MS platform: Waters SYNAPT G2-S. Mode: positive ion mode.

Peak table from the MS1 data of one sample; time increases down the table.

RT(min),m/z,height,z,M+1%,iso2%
0.77,158.093,2.2e3,-,-,-
0.77,187.071,2.2e3,-,-,-
0.77,332.094,2.1e3,-,-,-
0.77,157.061,2.1e3,-,-,-
0.77,453.124,1.9e3,-,-,-
0.77,111.056,1.7e3,-,-,-
0.85,128.071,1.8e3,-,-,-
0.85,142.939,1.6e3,-,-,-
0.85,247.139,1.4e3,-,-,-
0.85,142.949,1.3e3,-,-,-
0.85,191.044,9.7e2,-,-,-
0.85,225.085,7.9e2,-,-,-
0.91,209.055,2.4e3,-,-,-
0.91,156.065,2.1e3,-,-,-
0.91,251.102,1.5e3,-,-,-
0.91,491.085,1.3e3,-,-,-
0.91,261.987,1.1e3,-,-,-
0.91,196.061,9.0e2,-,-,-
0.99,286.071,1.0e3,-,-,-
0.99,271.106,9.8e2,-,-,-
0.99,172.041,9.7e2,-,-,-
1.05,230.113,2.1e3,-,-,-
1.05,184.108,2.1e3,-,-,-
1.05,383.094,2.1e3,-,-,-
1.05,305.112,2.0e3,-,-,-
1.05,258.060,1.6e3,-,-,-
1.05,140.034,1.6e3,-,-,-
1.05,276.070,1.5e3,-,-,-
1.05,135.056,1.5e3,-,-,-
1.05,227.139,1.5e3,-,-,-
1.05,306.154,1.2e3,-,-,-
1.05,341.027,1.1e3,-,-,-
1.05,184.075,1.1e3,-,-,-
1.05,347.032,9.8e2,-,-,-
1.05,389.103,9.3e2,-,-,-
1.05,210.087,8.9e2,-,-,-
1.05,178.051,7.9e2,-,-,-
1.05,183.065,7.4e2,-,-,-
1.05,336.118,6.6e2,-,-,-
1.10,230.138,2.5e3,-,-,-
1.10,213.123,2.4e3,-,-,-
1.10,194.081,2.3e3,-,-,-
1.10,376.112,1.5e3,-,-,-
1.10,353.083,1.4e3,-,-,-
1.10,218.047,1.3e3,-,-,-
1.10,283.164,1.1e3,-,-,-
1.10,286.089,8.4e2,-,-,-
1.10,260.055,6.5e2,-,-,-
1.10,260.196,5.8e2,-,-,-
1.18,195.110,2.7e3,-,-,-
1.18,310.100,2.3e3,-,-,-
1.18,230.102,2.3e3,-,-,-
1.18,222.074,2.3e3,-,-,-
1.18,269.110,2.1e3,-,-,-
1.18,270.108,2.1e3,-,-,-
1.18,112.051,2.0e3,-,-,-
1.18,229.031,1.9e3,-,-,-
1.18,172.097,1.7e3,-,-,-
1.18,280.091,1.3e3,-,-,-
1.24,313.082,2.6e3,-,-,-
1.24,185.103,2.4e3,-,-,-
1.24,224.066,2.0e3,-,-,-
1.24,222.037,2.0e3,-,-,-
1.24,339.093,1.9e3,-,-,-
1.24,169.048,1.7e3,-,-,-
1.24,281.074,1.6e3,-,-,-
1.24,406.168,1.4e3,-,-,-
1.24,149.071,1.0e3,-,-,-
1.24,270.094,9.7e2,-,-,-
1.24,297.054,6.3e2,-,-,-
1.32,286.840,2.6e3,-,-,-
1.32,269.160,2.5e3,-,-,-
1.32,143.034,2.3e3,-,-,-
1.32,156.139,2.1e3,-,-,-
1.32,348.068,2.0e3,-,-,-
1.32,185.092,2.0e3,-,-,-
1.32,237.086,1.5e3,-,-,-
1.32,263.074,1.3e3,-,-,-
1.32,137.022,1.0e3,-,-,-
1.38,253.116,2.5e3,-,-,-
1.38,217.017,2.2e3,-,-,-
1.38,359.037,1.8e3,-,-,-
1.38,243.170,1.3e3,-,-,-
1.46,186.056,2.0e3,-,-,-
1.46,299.053,1.7e3,-,-,-
1.46,185.995,1.3e3,-,-,-
1.46,243.072,5.5e2,-,-,-
1.52,195.912,1.2e3,-,-,-
1.52,190.933,7.9e2,-,-,-
1.52,112.957,5.8e2,-,-,-
1.58,240.087,2.3e3,-,-,-
1.58,140.037,1.8e3,-,-,-
1.58,294.104,1.4e3,-,-,-
1.58,137.988,1.4e3,-,-,-
1.58,283.127,1.3e3,-,-,-
1.66,273.058,2.2e3,-,-,-
1.66,200.128,1.6e3,-,-,-
1.66,288.202,1.4e3,-,-,-
1.66,413.264,1.0e3,-,-,-
1.80,220.061,1.6e3,-,-,-
